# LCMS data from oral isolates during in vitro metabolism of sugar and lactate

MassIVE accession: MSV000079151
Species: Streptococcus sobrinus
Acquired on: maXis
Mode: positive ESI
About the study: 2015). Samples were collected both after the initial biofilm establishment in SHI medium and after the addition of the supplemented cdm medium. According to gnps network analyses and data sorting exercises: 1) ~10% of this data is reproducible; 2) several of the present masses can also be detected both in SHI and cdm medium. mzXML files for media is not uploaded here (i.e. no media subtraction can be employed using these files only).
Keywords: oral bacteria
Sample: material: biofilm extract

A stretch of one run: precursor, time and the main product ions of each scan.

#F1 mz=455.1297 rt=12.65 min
mz,intensity
415.1881,100
416.1904,20
172.1175,14
455.1341,12
116.0535,12
453.4315,9
417.1839,8
396.1617,6
164.0967,5
156.1444,5
210.1825,5
267.2250,5
151.1076,4
400.2244,4
218.1947,4
453.3171,4
117.9043,4
150.1282,4
256.9956,4
453.4908,4

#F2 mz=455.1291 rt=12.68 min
mz,intensity
415.1859,100
455.1310,47
172.1152,41
452.4141,24
416.1949,24
116.0495,17
292.2224,16
417.1908,15
288.0360,15
396.1736,15
173.1173,14
266.0095,13
187.1537,13
412.2010,13
434.2962,13
148.1207,13
156.1383,13
453.4153,13
133.1028,13
213.1618,13
434.2506,13
435.8114,13
285.0310,12
352.1239,12
190.1605,11
301.1175,11
226.9653,11
409.3332,11
453.5234,11
250.9190,11
297.2277,11
128.1411,11
452.5090,11
136.1183,10
267.2119,10
241.2662,10

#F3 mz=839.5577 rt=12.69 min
mz,intensity
447.3543,100
415.1871,84
448.3566,22
172.1145,22
416.1890,17
417.1847,13
173.1177,7
449.3591,6
243.0727,4

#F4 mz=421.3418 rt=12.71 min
mz,intensity
421.3388,100
382.0723,12
254.2460,10
400.0852,6
216.9211,5
116.0537,4
318.0084,4
311.3047,3
383.0710,3
137.1394,3
243.2205,3
401.0838,3
140.1435,3
204.0873,3
282.2823,3
172.1168,2
121.0650,2
129.1014,2
405.3702,2
161.1348,2
299.9959,2
353.2480,2
404.3313,2
112.0427,2
155.1065,2
184.0708,2
238.9255,2
419.1887,2
419.3007,2
402.0832,2
410.0701,2
218.9124,2
146.0737,2
226.9595,2
301.1138,2
135.1193,2

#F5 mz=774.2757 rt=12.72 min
mz,intensity
455.1268,100
172.1143,83
457.1234,67
456.1252,40
184.0755,37
156.1391,34
116.0542,29
128.1425,27
774.2748,26
415.1797,24
726.5450,23
365.1400,22
421.3364,22
309.2876,18
352.1075,18
300.9964,18
354.1040,17
250.1785,17
458.1195,16
140.1530,16
472.1077,16
473.0870,16
475.2884,16
458.1344,14
474.1133,14
771.1377,14
771.5715,14
476.1956,14
173.1223,13
175.0312,13
328.9308,13
226.9575,13
146.9892,13
320.0012,13
157.1431,12
383.2090,12

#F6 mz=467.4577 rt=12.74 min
mz,intensity
467.4543,100
465.3360,18
311.2888,14
184.1814,7
425.3396,6
464.4238,6
236.0570,6
288.6846,6
172.1167,6
409.9088,5
128.1466,5
465.2917,5
443.3675,5
465.4490,4
231.0335,4
129.1420,4
158.1714,4
183.1848,4
383.2869,4
166.1577,4
434.8725,4
268.2895,4
201.1967,4
398.2753,4
167.9970,4
333.2727,4
134.9990,3
310.3068,3
351.1973,3
425.2887,3
447.9890,3
461.9204,3
465.7909,3
264.0815,3
173.0751,3
312.2970,3

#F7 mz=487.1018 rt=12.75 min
mz,intensity
156.1374,100
485.3769,33
173.1196,25
425.1551,21
485.4739,21
423.1533,17
217.1081,17
157.1462,15
406.4148,15
447.3468,14
484.5747,14
283.2520,13
443.3298,13
216.9175,13
445.3487,13
136.0160,13
256.2683,12
331.9697,12
379.4160,12
407.2497,12
198.1855,12
309.2140,12
424.1777,12
446.3413,12
121.0978,11
172.1201,11
243.0715,11
484.3941,11
137.0811,11
449.3000,11
421.3460,11
443.1511,11
205.9822,10
226.9468,10
283.2654,10
336.9263,10

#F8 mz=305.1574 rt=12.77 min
mz,intensity
305.1554,100
263.1251,9
303.1368,8
142.0678,7
303.2240,7
285.0240,6
303.1997,4

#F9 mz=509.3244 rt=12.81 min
mz,intensity
509.3228,100
472.3911,23
381.2876,21
506.4676,21
426.0990,20
500.8984,19
140.9791,18
477.3220,18
393.3349,18
472.1272,18
255.0406,17
476.2008,16
150.1283,16
207.1382,15
193.9336,15
507.5302,15
200.9553,14
213.1678,14
466.2086,14
289.2468,14
486.8345,14
473.8412,14
507.3643,13
223.0903,13
300.2964,13
505.7159,13
376.9631,13
445.3486,13
468.3252,13
507.4784,12
507.7678,12
181.0862,12
305.0815,12
406.6805,12

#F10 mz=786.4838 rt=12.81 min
mz,intensity
184.0725,100
752.9875,58
752.4846,52
150.1307,21
753.4919,18
782.5593,17
783.5710,12
191.1445,12
784.5224,12
523.5829,12
582.8190,12
368.2543,11
104.1077,11
186.0719,11
270.9763,11
284.0779,11
666.4702,11
721.4812,11
268.9653,11
448.9491,11
749.9542,11
202.1278,11
457.1220,11
578.0579,11
624.3433,11
783.6573,10
722.9567,10
243.0999,10
753.9997,10
362.9346,10
584.9157,10
359.0286,10
365.2624,10
542.5196,9
753.1077,9
185.0853,9

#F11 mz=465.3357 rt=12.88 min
mz,intensity
465.3309,100
463.3964,17
183.1790,15
463.3519,10
135.1171,10
214.1770,10
462.2638,9
377.3259,8
270.3277,8
378.3007,8
446.8192,7
201.2010,7
157.1681,7
299.1901,7
447.3199,7
325.2741,7
175.1499,7
447.5431,7
271.2054,6
283.2430,6
128.1399,6
326.9002,6
424.2805,6
134.9991,6
270.9760,6
403.3037,6
189.0397,5
314.3483,5
311.2891,5
448.3602,5
287.0168,5
421.2770,5
446.2473,5

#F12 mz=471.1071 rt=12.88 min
mz,intensity
471.1037,100
172.1154,54
116.0511,32
286.0370,22
126.0936,19
427.8297,16
200.9510,15
298.0277,15
440.4227,15
468.4559,15
211.0922,14
188.1023,14
279.1349,13
426.3121,13
336.9307,13
455.3743,13
438.2494,13
301.9780,12
383.3301,12
170.1475,12
210.0785,12
135.0014,12
365.2354,12
179.0670,12
435.3212,12
128.1457,11
468.3720,11
205.0837,11
268.0323,11
433.3037,11
453.3084,11
345.2556,11
130.0733,11
308.0255,11
410.1791,10
173.1185,10

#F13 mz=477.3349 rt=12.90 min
mz,intensity
477.3332,100
475.3271,26
474.1065,18
475.3820,14
172.1098,13
408.3091,13
475.0979,13
475.4181,12
157.0982,11
420.2643,11
462.3527,11
436.2890,10
474.3949,10
184.8876,10
403.3195,10
136.0230,10
109.0984,9
173.1145,9
150.1256,9
457.4446,9
270.0168,9
141.1655,9
267.1857,9
270.9740,9
132.9856,9
290.0253,9
396.4189,9
439.1787,9
118.0477,8
457.2957,8
173.1354,8
238.2492,8
447.3323,8
256.3066,8
417.3011,7
438.2658,7

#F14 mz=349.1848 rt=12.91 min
mz,intensity
264.2675,100
349.1810,72
184.0728,58
125.0002,28
265.2828,15
166.0590,12
181.0618,12
256.2629,11
347.1588,11
347.2367,9
109.9690,9
172.1130,9
236.2414,9
297.0354,9
307.2609,8
96.0889,8
266.2659,8
331.3010,8
265.1110,8
301.2382,7
320.1330,7
347.2997,6
318.1704,6
236.9301,5

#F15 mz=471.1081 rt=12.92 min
mz,intensity
471.1089,100
431.1722,75
172.1181,57
116.0538,41
433.1620,41
432.1725,23
227.0783,20
468.4554,19
286.0411,16
469.3620,13
132.9920,13
200.9534,13
229.0764,12
157.1053,12
245.0872,11
117.0581,11
285.1893,11
171.1246,11
228.0801,11
429.2566,10
469.3951,10
135.0064,9
174.1080,9
336.9297,9
312.3689,9
424.3188,9
407.3196,8
226.9589,8
309.2497,8
137.1320,8
403.2889,8
431.3951,8
433.3152,8
321.2171,7
288.0363,7
249.1662,7

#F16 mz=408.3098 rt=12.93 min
mz,intensity
172.1177,100
204.0898,25
116.0540,18
173.1200,12

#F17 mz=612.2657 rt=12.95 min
mz,intensity
172.1189,100
173.1249,38
236.0674,33
116.0572,16
336.9432,13
174.1135,12
205.0987,12
150.1293,11
204.0927,9
210.1850,9
431.1736,9
609.3427,8
135.0042,8
589.4153,8
282.2833,8
412.9637,8
205.1518,7
283.1902,7
140.9141,7
593.5973,7
255.2487,7
158.9638,7
226.9680,7
610.5732,7
173.0835,7
494.5396,7
283.1667,7
461.4498,7
610.6514,7
221.1412,6
203.1556,6
283.2737,6
326.1339,6
405.2351,6
407.3210,6
588.3914,6

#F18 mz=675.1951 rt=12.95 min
mz,intensity
642.4379,100
642.9405,80
643.4416,36
172.1229,11
150.1331,11
470.1124,11
200.9551,9
644.4291,9
270.9897,8
633.5125,8
632.6212,8
433.1927,7
672.9131,7
226.9530,7
358.0051,7
375.2164,7
473.1102,7
127.1158,7
460.9156,7
643.1896,7
643.9360,7
647.2412,7
671.4426,7
653.4172,7
535.5186,7
469.1146,6
206.9058,6
671.5435,6
608.9645,6
169.9963,6
641.4355,6
392.8910,6
430.9216,6
195.0709,6
349.2441,6
392.6780,6

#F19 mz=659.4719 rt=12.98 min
mz,intensity
659.4794,100
150.1359,21
135.0045,14
304.1335,14
323.2035,14
121.1083,13
644.8604,13
215.1830,12
616.1871,12
184.0774,11
620.9540,11
657.5568,11
216.9235,11
622.4152,11
431.1763,11
442.1426,11
628.4128,10
177.1279,10
359.0556,10
621.4293,10
430.9160,10
293.1285,10
261.0314,10
301.2285,10
521.4031,10
187.1480,9
280.0970,9
622.9045,9
591.5058,9
657.2914,9
220.1332,9
322.1882,9
172.1154,9
258.1327,9
656.3181,9
209.0441,9

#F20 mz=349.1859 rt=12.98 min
mz,intensity
349.1847,100
184.0754,40
264.2719,26
272.2456,18
347.2973,18
225.1756,13
95.0901,12
218.1917,12
343.2877,11
347.1932,11
185.1279,10
256.2720,10
134.9986,9
194.1966,9
265.2709,9
125.0004,9
236.2507,9
145.9627,8
166.0651,8
215.1801,8
347.3564,8
151.1511,8
213.1355,7
309.2253,6
121.1018,6
274.9449,5

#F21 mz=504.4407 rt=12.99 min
mz,intensity
504.4396,100
502.4504,15
461.2878,11
461.3506,8
464.3534,7
172.1165,7
378.8272,7
462.3399,7
221.1560,6
109.1275,6
355.0682,6
432.9989,6
173.9928,6
419.2083,6
502.3356,6
216.9176,6
460.3224,6
458.2666,6
486.4139,6
462.9392,5
502.2347,5
226.9499,5
298.1753,5
431.3646,5
172.1809,5
501.3922,5
216.1884,5
501.3375,5
184.8844,5
318.1918,5
463.3163,5
501.8334,5
264.2702,5
282.2791,5
461.3947,5
284.2419,5

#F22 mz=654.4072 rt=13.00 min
mz,intensity
620.4094,100
620.9109,83
621.4120,28
264.2692,19
244.9742,14
506.2181,12
651.4348,11
516.9195,11
652.5795,11
190.1467,10
135.0129,10
297.0869,10
631.3986,9
631.9287,9
150.1256,9
621.9190,9
650.9150,9
586.9814,9
598.8959,8
621.5209,8
380.9529,8
171.1354,8
616.4557,8
489.1330,8
487.3740,7
583.4813,7
621.3013,7
314.0977,7
359.1676,7
504.4301,7
619.6667,7
362.9302,7
383.2675,7
457.1255,7
473.1129,7
268.3059,7

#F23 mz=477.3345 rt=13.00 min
mz,intensity
477.3320,100
475.3195,40
474.1014,34
475.1007,22
135.0051,13
174.1320,13
457.4617,12
475.3946,11
325.2417,10
353.3004,10
172.1139,10
224.1500,9
432.3737,9
423.3544,9
128.1399,9
158.9621,9
116.0508,9
270.9795,8
446.1756,8
419.3102,8
132.9856,8
217.0994,8
391.2924,8
435.3875,8
459.4389,7
435.2878,7
434.3043,7
310.2544,7
174.1083,7
437.2780,7
455.3274,7
460.4077,7
173.1119,6
474.4124,6
225.2561,6
170.9662,6

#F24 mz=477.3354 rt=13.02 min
mz,intensity
477.3307,100
475.3227,56
475.0978,54
172.1180,26
116.0500,14
147.1171,11
474.1033,11
170.0280,10
203.1756,10
351.2831,10
473.1127,9
150.1255,9
312.1290,9
343.9002,9
475.4120,9
206.0537,9
460.3179,9
202.1019,8
311.3138,8
415.3055,8
140.1412,8
459.3305,8
460.3649,8
298.3436,8
420.2520,8
436.2681,8
440.3179,8
392.2770,8
457.3040,8
200.9520,8
413.2842,8
433.2057,8
435.2710,8
439.2953,8
397.1601,7
121.0146,7

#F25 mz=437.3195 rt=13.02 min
mz,intensity
437.3177,100
435.3286,25
196.9128,24
268.2627,17
383.3570,15
305.2234,13
286.3022,12
379.3269,12
157.0782,12
301.8014,12
203.1416,11
273.1883,11
191.1826,11
233.1315,11
421.3542,11
123.1213,10
434.3788,10
177.1677,10
367.3261,10
368.3147,10
389.2988,10
147.1195,10
218.9182,10
391.3479,10
199.1646,10
106.0722,9
177.0909,9
186.9058,9
369.2701,9
400.2637,9
394.3214,9
434.4120,9
159.1126,9
394.2938,8
420.3249,8
146.0713,8

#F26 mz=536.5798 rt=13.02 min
mz,intensity
536.5732,100
534.4999,26
284.2941,20
282.2733,17
494.3492,13
271.1232,12
332.1487,12
534.9982,12
204.0896,12
150.1241,11
497.3772,11
254.0970,11
297.2686,11
493.3291,11
498.3904,10
534.2988,10
282.3191,10
315.0026,10
336.9210,10
407.3622,10
252.8771,10
332.9422,10
453.3462,10
475.3360,10
477.4123,10
533.4601,10
495.3543,9
450.2708,9
131.0875,9
533.3653,9
137.1138,9
265.1985,9
479.4059,9
270.3177,8
286.2046,8
534.6484,8

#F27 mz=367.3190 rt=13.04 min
mz,intensity
367.3169,100
365.1379,40
329.2362,22
323.2169,18
305.2617,16
123.1145,14
219.2099,14
125.0943,13
301.1345,13
150.1304,13
214.1245,13
331.3246,13
299.2759,12
331.7667,12
365.2786,12
159.1151,11
93.0677,11
203.0678,11
348.2906,11
175.9513,10
173.1354,10
365.3167,10
133.1004,9
147.1098,9
259.2430,9
359.1750,9
325.2165,8
271.2379,7
322.1230,7
354.1874,7
350.1799,6
354.1237,5

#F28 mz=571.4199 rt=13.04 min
mz,intensity
571.4171,100
569.4518,20
150.1275,18
568.3911,14
568.5917,12
565.8913,12
188.1022,11
399.2690,10
569.4928,10
235.1719,10
402.3329,10
298.1683,9
380.7857,9
287.1481,9
191.1359,9
217.1551,9
525.4482,9
322.3159,9
329.2449,9
432.9325,9
565.4038,9
151.0267,9
279.1181,9
282.3191,8
427.9941,8
246.1530,8
285.2728,8
395.2310,8
568.4822,8
568.9775,8
312.3189,8
527.3385,8
569.7563,8
528.3994,7
569.3084,7
569.3469,7

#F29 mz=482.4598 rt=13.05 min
mz,intensity
479.3476,100
226.2141,87
244.2278,79
480.5473,70
480.4448,60
282.2797,51
283.2822,41
480.3511,37
245.2311,33
482.4576,30
479.4388,28
439.1286,27
172.1130,26
442.3261,24
443.2726,23
435.1756,22
300.2914,21
107.9684,21
272.2550,21
312.3083,20
310.3093,20
440.1342,20
382.3407,19
137.1278,19
149.1226,18
200.1911,18
421.2563,18
458.1898,18
327.2474,17
227.1988,17
167.9921,17
254.2562,17
463.3321,17
290.9682,16
301.3037,16
388.2864,16

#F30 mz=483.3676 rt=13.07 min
mz,intensity
483.3650,100
226.2154,15
481.3532,14
282.2772,14
481.5540,11
480.3508,11
480.5573,10
445.3063,8
244.2274,7
481.4502,6
301.2969,6
480.4527,6
445.3391,6
441.2958,5
419.3591,5
439.3623,5
300.2902,4
481.2467,4
135.0777,4
243.0996,4
437.3747,4
199.1731,4
276.1966,4
153.0561,4
312.3217,4
184.0843,4
322.2195,4
444.2607,4
463.3640,4
346.2102,4
381.3258,4
227.2203,4
442.3040,4
443.2935,4
228.1838,4
434.9682,3

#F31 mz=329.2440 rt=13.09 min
mz,intensity
327.2273,100
285.2764,85
317.1917,79
218.0007,74
221.1354,74
305.0534,69
311.2369,66
304.2892,63
286.2924,57
227.8564,51
262.1223,49
287.2867,44
261.1116,43
313.2907,38

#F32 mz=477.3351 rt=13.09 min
mz,intensity
477.3329,100
475.3215,34
475.3960,12
435.3753,12
475.1055,9
461.3266,7
457.2917,7
457.2534,6
281.1569,6
306.8915,6
232.8553,6
270.9793,6
362.1915,6
135.0018,6
317.1031,6
304.9700,5
474.3830,5
267.0883,5
436.3677,5
298.9251,5
311.3001,5
475.2527,5
441.1707,4
404.2356,4
406.3230,4
158.1127,4
436.3351,4
204.0107,4
459.3314,4
264.3179,4
310.2195,4
460.3952,4
139.1160,4

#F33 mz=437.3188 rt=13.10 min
mz,intensity
437.3149,100
435.3585,42
310.3081,28
435.3261,27
167.9933,19
248.1055,17
236.0569,14
158.9697,14
210.1882,13
421.3506,13
199.1086,13
267.0851,13
109.1026,13
379.3001,13
253.0926,12
311.1982,12
308.2352,12
403.2918,12
323.2887,12
107.0832,11
381.3611,11
169.0021,11
419.3230,11
395.2393,11
148.9672,11
226.1353,11
320.2507,11
244.1341,11
157.0609,10
243.9444,10
301.1313,10
177.1282,10
415.2370,10
175.1499,10
171.1094,9
233.0832,9

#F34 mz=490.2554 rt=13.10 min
mz,intensity
490.2537,100
361.0999,10
334.1150,5
487.1127,4
150.1294,4
216.9259,3
447.3598,2
449.3732,2
488.4117,2
362.1063,2
488.1330,2
206.1139,2
374.8906,2
167.9920,2
260.0963,2
137.0788,2
294.2195,2
199.1760,2
429.3543,2
229.0536,2
134.9953,2
173.1251,2
312.2981,2
128.1443,2
302.2513,2
335.1230,2
387.2718,2
422.3275,2
135.1194,1
136.1103,1
183.0436,1
186.1302,1
214.1538,1
363.0948,1
279.1483,1
421.3547,1

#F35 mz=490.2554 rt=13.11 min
mz,intensity
490.2523,100
361.0995,12
488.1197,6
150.1308,6
334.1139,5
362.1101,5
487.1131,4
488.4209,4
447.3683,4
151.1329,4
447.3224,3
448.3254,3
156.1320,3
411.1837,3
448.3758,3
335.1046,3
200.9439,3
421.3363,3
273.1032,3
355.2551,3
464.3496,3
243.1246,3
173.9877,2
287.9671,2
116.0618,2
158.9648,2
212.0969,2
261.0956,2
130.9784,2
303.0478,2
336.9455,2
488.2404,2
372.8090,2
488.2800,2
123.1169,2
393.2242,2

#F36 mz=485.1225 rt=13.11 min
mz,intensity
485.1188,100
483.3702,34
116.0517,26
172.1160,21
186.1315,21
445.3379,21
150.1269,18
446.3459,14
282.2770,14
226.2132,12
244.2275,11
128.1400,10
482.5398,10
483.4644,9
447.3548,9
463.3508,9
482.3522,9
346.1884,8
352.9081,8
233.0954,7
448.3791,7
143.1637,7
301.2973,7
254.2719,7
160.1286,7
198.1859,6
300.0894,6
452.1273,6
403.3040,6
439.3413,6
483.2552,6
441.3109,6
428.4272,6
400.3280,6
293.1112,6
350.2959,6

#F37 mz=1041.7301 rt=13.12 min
mz,intensity
1041.7299,100
439.1376,17
288.9793,13
679.1570,12
362.1803,11
491.2288,11
508.5869,11
356.2659,11
226.9532,10
609.3026,10
406.9372,10
497.3590,10
862.5305,10
463.3552,9
521.4648,9
617.5439,9
618.1920,9
200.9580,9
375.9975,9
478.2483,9
766.5585,9
355.2473,9
462.3362,9
489.1204,9
522.5970,9
666.4891,9
473.1611,9
505.4383,9
578.4453,9
608.2272,9
616.1591,9
575.4528,8
592.4772,8
1039.7681,8
156.1320,8
513.1768,8

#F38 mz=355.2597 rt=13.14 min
mz,intensity
355.2578,100
144.0055,10
353.3065,10
332.3040,8
185.0741,7
213.1445,7
139.1113,7
184.0750,7
338.3461,7
310.3073,7
350.0948,7
99.0593,6
311.3213,6
333.3023,6
265.2724,6
336.3174,6
216.9091,6
264.2630,6
343.1365,6
293.2680,6
180.0645,5
158.9673,5
213.1067,5
217.0820,5
332.0100,5
314.3132,5
316.2072,5
331.2914,5
353.3660,5
199.9633,5
270.9565,4
313.2908,4

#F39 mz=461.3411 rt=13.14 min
mz,intensity
461.3384,100
459.3222,31
419.2881,14
250.9160,8
157.9927,7
162.1345,7
458.3506,7
195.1076,7
233.1531,7
356.7920,6
413.3738,6
417.2877,6
421.2854,6
329.2490,6
433.3597,6
418.2803,6
158.0202,6
418.9481,6
421.8411,6
148.0239,5
445.3147,5
327.3090,5
133.0983,5
326.8987,5
377.2798,5
184.8873,5
411.3693,5
458.3054,5
423.1378,5
293.2066,5
200.9467,5
212.2302,5
420.2807,4
303.2972,4
405.3008,4
416.3288,4

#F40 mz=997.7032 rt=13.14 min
mz,intensity
997.6990,100
522.6011,8
542.4901,7
560.5597,5
543.4839,5
389.2287,5
146.9797,5
172.1137,5
573.4303,5
566.7729,5
580.9320,5
606.9026,5
708.4799,5
274.9250,5
355.2629,5
523.5892,5
451.2771,5
667.4919,5
279.2747,4
614.4074,4
659.8623,4
708.9143,4
200.9523,4
390.9857,4
992.7717,4
226.9523,4
350.3070,4
491.2432,4
567.4128,4
477.3416,4
867.2419,4
259.1281,4
270.9757,4
287.2328,4
353.8846,4
479.3631,4
